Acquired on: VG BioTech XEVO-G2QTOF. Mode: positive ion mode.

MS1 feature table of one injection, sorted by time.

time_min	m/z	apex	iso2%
4.80	611.306	1.3e3	-
4.80	313.253	1.3e3	-
4.80	1334.177	6.9e2	-
4.80	590.265	1.0e3	-
4.80	460.314	7.0e2	-
4.80	467.233	6.4e2	-
4.80	255.211	1.1e3	-
4.80	1333.847	1.1e3	-
4.80	1000.373	6.5e2	-
4.80	377.321	1.1e3	-
4.80	572.267	8.8e2	-
4.80	413.343	8.1e2	-
4.80	738.333	8.1e2	-
4.81	557.392	6.7e2	-
4.81	487.265	6.6e2	-
4.81	397.344	6.5e2	-
4.81	1000.122	6.5e2	-
4.81	489.275	6.4e2	-
4.81	423.289	1.9e3	-
4.81	379.335	1.1e3	-
4.81	806.316	9.3e2	-
4.81	1000.135	8.7e2	-
4.81	575.397	6.6e2	-
4.81	405.279	1.2e3	-
4.81	588.256	9.6e2	-
4.81	626.300	9.7e2	-
4.81	422.202	7.0e2	-
4.81	1332.837	1.1e3	-
4.81	123.081	8.9e2	-
4.82	122.028	1.2e3	-
4.82	593.289	7.2e2	-
4.82	805.319	1.6e3	-
4.82	285.629	6.2e2	-
4.82	420.184	2.1e3	-
4.82	125.097	1.2e3	-
4.82	300.167	1.0e3	-
4.82	987.474	6.4e2	-
4.82	737.332	1.4e3	-
4.82	1333.844	7.0e2	-
4.82	609.280	1.1e3	-
